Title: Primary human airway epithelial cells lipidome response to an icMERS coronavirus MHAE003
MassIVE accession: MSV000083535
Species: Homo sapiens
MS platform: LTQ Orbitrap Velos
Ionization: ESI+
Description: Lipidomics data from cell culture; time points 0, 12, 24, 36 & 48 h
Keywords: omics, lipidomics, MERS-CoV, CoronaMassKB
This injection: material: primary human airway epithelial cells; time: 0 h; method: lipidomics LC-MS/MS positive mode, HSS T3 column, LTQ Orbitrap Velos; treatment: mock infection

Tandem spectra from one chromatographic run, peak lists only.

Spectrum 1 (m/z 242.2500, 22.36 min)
strong (>30%): 142.183 93.126 151.961 167.185 137.053 165.210 123.159 202.199 168.152 95.896 109.136 151.019 126.092

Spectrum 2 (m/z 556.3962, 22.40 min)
strong (>30%): 104.107 556.397
medium (5-30%): 184.073

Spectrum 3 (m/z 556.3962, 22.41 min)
strong (>30%): 539.569 538.538 497.590 513.404
medium (5-30%): 371.366 511.562 470.417 510.554 537.586 498.439 184.168 471.529 496.517 493.500 521.536 475.520 547.474 479.579 495.672 415.409 482.459 455.461

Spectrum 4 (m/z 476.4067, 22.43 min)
strong (>30%): 476.407
medium (5-30%): 364.282
weak (<5%): 365.285 321.276 209.151 235.167

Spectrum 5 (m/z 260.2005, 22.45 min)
strong (>30%): 242.306 243.274
medium (5-30%): 185.090 169.165 183.184 225.238 216.221 218.257 187.172 205.242 226.222 218.986 190.208 159.086
weak (<5%): 149.139 135.171 227.287 199.078 169.797 132.175 177.024 161.009

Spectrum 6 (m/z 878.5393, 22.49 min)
strong (>30%): 861.648
medium (5-30%): 860.493 818.490 791.865 817.673 693.811 820.778 834.641 846.722 786.631 804.787 842.762 819.569
weak (<5%): 564.550 866.295 594.494 722.567 461.439 738.848 438.440 593.504 815.723

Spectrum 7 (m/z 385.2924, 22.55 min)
strong (>30%): 329.288 349.362 339.407 259.223 241.246 219.276 301.347
medium (5-30%): 283.287 357.395 255.228 343.242 149.166 273.299 233.269 217.185 353.417 327.375 297.366 315.337 326.315 328.341 201.140

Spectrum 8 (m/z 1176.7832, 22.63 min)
strong (>30%): 309.279 171.138 227.200
medium (5-30%): 133.086
weak (<5%): 111.044 99.044 155.070

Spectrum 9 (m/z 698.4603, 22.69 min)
strong (>30%): 649.628 664.634 666.593
medium (5-30%): 639.484 648.595 680.676 681.586 578.546 600.662 640.642 611.625 621.659
weak (<5%): 515.628 650.540 637.299 663.618 557.593 599.710 635.621 622.606 184.117 369.306

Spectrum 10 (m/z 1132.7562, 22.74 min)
strong (>30%): 309.279
medium (5-30%): 133.086 199.169
weak (<5%): 227.200 171.137 99.044 111.044 155.070

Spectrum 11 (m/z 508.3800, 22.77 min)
strong (>30%): 367.454 491.531 490.554
medium (5-30%): 406.444 463.529 396.456 240.259 489.594 184.147 448.538
weak (<5%): 449.508 181.138 473.466 434.505 124.963 499.464 472.579 452.528 420.877 464.562 476.672 450.441

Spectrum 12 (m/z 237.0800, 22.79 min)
strong (>30%): 195.036 116.968
medium (5-30%): 134.979 237.083
weak (<5%): 152.989

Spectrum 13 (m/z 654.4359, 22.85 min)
strong (>30%): 341.308 609.486 553.422
medium (5-30%): 285.251 636.672 309.283
weak (<5%): 596.702 637.640 184.090 594.621 607.887 479.453 635.673 644.972 593.506 598.618 595.527 469.554

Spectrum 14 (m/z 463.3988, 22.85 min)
strong (>30%): 351.274 463.401 309.276 197.151
medium (5-30%): 140.107 279.230 391.354 405.334
weak (<5%): 420.256 237.182 98.097 419.250 223.166 217.086 335.291 280.189

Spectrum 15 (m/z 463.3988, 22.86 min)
strong (>30%): 351.368
medium (5-30%): 445.487 309.347 446.336 405.475 418.439
weak (<5%): 402.386 420.458 419.425 352.408 197.192 448.479 417.473

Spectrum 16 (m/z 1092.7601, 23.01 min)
strong (>30%): 1076.017 309.377
medium (5-30%): 1075.089 353.435 441.483 767.738
weak (<5%): 1032.046 485.583 310.261 1076.835 988.052 529.500 573.601

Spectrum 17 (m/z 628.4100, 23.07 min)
strong (>30%): 133.086 177.112
medium (5-30%): 583.516 343.217 117.091 342.215 415.254 285.279 255.232 508.277
weak (<5%): 341.212 221.138 97.101 135.080 131.070 283.263 175.096 611.466 197.226 309.279 111.117 329.304

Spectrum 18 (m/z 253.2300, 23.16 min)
strong (>30%): 180.233 195.139 178.217 151.163 211.213
medium (5-30%): 193.187 217.276 197.004 123.139 237.033 85.071
weak (<5%): 197.812 212.226

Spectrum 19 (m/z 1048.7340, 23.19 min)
strong (>30%): 1031.958
medium (5-30%): 353.407 441.453
weak (<5%): 723.651 335.389 397.436 485.535 988.065

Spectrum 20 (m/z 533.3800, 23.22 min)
strong (>30%): 309.278 133.086
medium (5-30%): 177.112 392.323
weak (<5%): 95.086 109.101 310.282 121.101 175.096 131.070 265.253 533.378 135.117 221.138

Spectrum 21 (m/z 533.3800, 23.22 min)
strong (>30%): 525.010
medium (5-30%): 309.379 392.459
weak (<5%): 515.620

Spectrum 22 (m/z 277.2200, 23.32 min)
strong (>30%): 175.146
medium (5-30%): 259.262 163.186 111.145 175.799 149.153 135.106 165.212
weak (<5%): 151.156 221.104 203.231 193.212 217.250 191.196

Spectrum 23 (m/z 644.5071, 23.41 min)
strong (>30%): 532.575
medium (5-30%): 583.713 558.652 598.705 489.587 531.626 533.193
weak (<5%): 614.710 491.597 588.670 377.407 557.626 626.694 476.515

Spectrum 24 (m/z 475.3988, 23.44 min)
strong (>30%): 475.399
medium (5-30%): 363.274
weak (<5%): 321.276 460.376 364.278 209.151 403.354 461.379 322.279

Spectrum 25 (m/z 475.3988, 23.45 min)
strong (>30%): 363.435
medium (5-30%): 364.415 460.558 461.553 322.397
weak (<5%): 209.240 365.016

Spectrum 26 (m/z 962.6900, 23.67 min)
strong (>30%): 309.278 310.282 311.285
medium (5-30%): 133.086 283.262
weak (<5%): 109.101 95.086 90.063 115.087 213.260 102.974 390.257 553.294 553.330

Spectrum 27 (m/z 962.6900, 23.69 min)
strong (>30%): 944.922 945.921 309.378
medium (5-30%): 310.379
weak (<5%): 311.382 353.349 442.468 441.505 354.390 636.635

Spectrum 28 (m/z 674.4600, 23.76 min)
strong (>30%): 601.396 545.399 657.641 656.921 639.679
medium (5-30%): 583.513 602.138 665.617 616.758 599.997
weak (<5%): 615.791 655.755 576.643 533.656 666.255 184.056 527.463 614.643 546.292 489.533

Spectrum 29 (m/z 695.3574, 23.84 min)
strong (>30%): 677.706 678.582 687.113 631.630 639.550 184.219
medium (5-30%): 663.376 632.662 594.330 580.633 610.439 635.732 510.690 571.680 596.813 611.708 676.753 590.649 597.817 579.526 595.735 537.471

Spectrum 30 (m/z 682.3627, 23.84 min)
strong (>30%): 581.242 525.180
medium (5-30%): 393.086 637.305 337.024
weak (<5%): 469.117

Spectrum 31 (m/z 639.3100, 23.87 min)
strong (>30%): 583.248
medium (5-30%): 527.185 582.245 639.311 526.183 394.089 395.092
weak (<5%): 393.085 525.173 338.028 337.023 471.121

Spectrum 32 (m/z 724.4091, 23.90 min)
strong (>30%): 706.781 637.475 665.654 625.788 716.227
medium (5-30%): 707.679 675.753 705.810 692.635 689.712 690.691 694.795 715.428 604.769 577.588 626.710 621.715 681.670 638.425 679.935 358.178 661.688

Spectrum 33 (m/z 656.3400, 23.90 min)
strong (>30%): 377.262 376.260 611.423
medium (5-30%): 292.202 527.368 293.204 485.283 515.368 543.437 366.983 469.095 583.225 593.432 637.382 579.144 568.345 509.120 296.715 213.012 613.349 555.508 356.854

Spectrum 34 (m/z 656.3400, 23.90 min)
strong (>30%): 639.440
medium (5-30%): 611.639 610.624
weak (<5%): 640.298

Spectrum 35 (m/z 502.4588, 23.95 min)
strong (>30%): 390.475 363.441
medium (5-30%): 391.209 140.184
weak (<5%): 251.252 485.463

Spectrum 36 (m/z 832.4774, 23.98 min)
strong (>30%): 355.174 745.838 814.810 196.182
medium (5-30%): 815.643 792.266 747.447 429.316 577.415 503.351 727.670 647.802 772.509 281.280 788.693 659.585 195.134 824.303 796.604 706.798 267.095 697.774

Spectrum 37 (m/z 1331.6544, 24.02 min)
strong (>30%): 1092.832 693.225 540.768 1315.196 1271.656 859.900 1069.508 1245.081 1252.678 619.860 670.536 1169.164 1104.007 1288.488 429.141 1296.403 1199.214 624.041 1170.836 1113.828 1268.499
medium (5-30%): 1077.954

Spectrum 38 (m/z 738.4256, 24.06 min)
strong (>30%): 693.737 639.617 721.753 637.510 720.589
medium (5-30%): 638.547 706.706 659.594 680.816 719.972 544.617 704.874 679.656 523.897 678.558 675.806 702.928 695.818 730.001 597.778 582.353 632.169

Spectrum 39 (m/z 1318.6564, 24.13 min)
strong (>30%): 1233.920 789.850 683.437 902.001 1097.203 1001.039 906.900 1101.225 995.043 681.689 1236.899 657.896 753.644 997.111 569.666 1248.169 861.184 1270.164 1257.137 1287.971 1204.113 905.044

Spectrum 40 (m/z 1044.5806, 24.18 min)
strong (>30%): 1027.824
medium (5-30%): 309.354 1009.937 1026.636 877.900 310.158
weak (<5%): 968.496 953.893 726.874 914.629 783.881 471.471 907.572 970.967 703.715 659.682 1008.765 943.804 731.705 974.758 958.927 759.632

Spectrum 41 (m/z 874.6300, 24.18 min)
strong (>30%): 309.279 310.282 311.285
medium (5-30%): 133.086 134.089
weak (<5%): 177.112 90.063

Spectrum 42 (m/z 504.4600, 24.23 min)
strong (>30%): 365.408 461.472
medium (5-30%): 251.314

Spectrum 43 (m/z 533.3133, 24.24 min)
strong (>30%): 420.304 392.323 377.302
medium (5-30%): 419.298 421.307 235.994 357.675 99.961 106.913 310.795 245.151 297.024 133.030

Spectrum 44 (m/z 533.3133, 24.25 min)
strong (>30%): 420.429 515.598
medium (5-30%): 377.383 391.465 378.428 517.632 524.687 516.567 333.346
weak (<5%): 477.410 489.500 514.669 487.683 471.559 473.541 476.458 427.458 461.346 298.330 410.370

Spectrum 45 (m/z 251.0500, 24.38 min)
strong (>30%): 195.783
medium (5-30%): 154.099 233.290
weak (<5%): 234.128 124.146

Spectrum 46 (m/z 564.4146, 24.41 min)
strong (>30%): 480.566 508.562
weak (<5%): 546.614 424.499 547.542

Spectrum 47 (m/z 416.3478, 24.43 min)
strong (>30%): 398.426 399.422
medium (5-30%): 397.466 370.442 371.446 360.425 335.334 297.369 329.338 310.343 290.250 358.755
weak (<5%): 373.290 171.085 328.336 177.114 372.444 331.382 346.885 257.246 220.269 351.270

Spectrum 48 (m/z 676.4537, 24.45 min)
strong (>30%): 184.106
medium (5-30%): 658.778
weak (<5%): 659.740 657.887

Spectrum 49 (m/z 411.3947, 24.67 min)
strong (>30%): 393.483
medium (5-30%): 355.366 394.482 293.353 369.424 217.269 356.427
weak (<5%): 382.654 352.437 337.412 149.087 211.243 289.233 327.332 341.328 348.779 271.341 221.234 267.708 340.023 294.305 367.427

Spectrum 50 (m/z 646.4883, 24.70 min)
strong (>30%): 534.519
medium (5-30%): 631.665 599.675 541.617 475.563
weak (<5%): 574.620 422.457 535.356 628.598

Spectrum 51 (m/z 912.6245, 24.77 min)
strong (>30%): 227.233 895.823
medium (5-30%): 309.315 894.979 487.477 310.343
weak (<5%): 228.002 431.365 475.400 531.615 359.404 303.234

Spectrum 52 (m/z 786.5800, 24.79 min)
strong (>30%): 184.073 310.282 309.279 311.285
medium (5-30%): 133.086 283.264
weak (<5%): 117.055 134.089 125.000 90.063

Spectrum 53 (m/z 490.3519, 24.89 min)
strong (>30%): 473.477
medium (5-30%): 347.300 434.429
weak (<5%): 474.216 417.381

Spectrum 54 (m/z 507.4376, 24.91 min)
strong (>30%): 395.445
medium (5-30%): 283.293 489.518
weak (<5%): 490.593 396.278 447.485 448.451

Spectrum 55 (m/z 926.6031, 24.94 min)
strong (>30%): 309.359
medium (5-30%): 909.821 310.009 569.531
weak (<5%): 613.538 908.952

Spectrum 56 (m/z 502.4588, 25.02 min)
strong (>30%): 502.458
medium (5-30%): 140.143 390.333 363.323 389.338
weak (<5%): 251.198 277.213

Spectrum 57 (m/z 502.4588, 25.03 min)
strong (>30%): 390.464 363.401
medium (5-30%): 485.438 484.513 457.474 140.147
weak (<5%): 391.385 483.550 442.427 467.449 493.811 364.080 439.456 251.295

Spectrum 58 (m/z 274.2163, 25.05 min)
strong (>30%): 257.198
medium (5-30%): 239.232 217.865 145.000 265.254 246.310 190.192 189.232
weak (<5%): 191.238 200.205 232.249 214.163 196.237 240.267 234.873 213.211 153.084 155.197 233.158 218.831 181.013

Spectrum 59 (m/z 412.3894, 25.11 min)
strong (>30%): 395.463 367.301 357.339 350.423
medium (5-30%): 377.438 394.451 309.335 353.361 368.450 287.220 371.357 355.412 269.301 273.204 339.289 301.280 385.425 352.730 313.294
weak (<5%): 245.267 315.308 243.222

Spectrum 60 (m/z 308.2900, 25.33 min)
strong (>30%): 178.206 97.131 291.357 210.020 125.148
medium (5-30%): 149.186 133.174 195.178 232.263 121.928 183.189 163.131 209.126 109.062
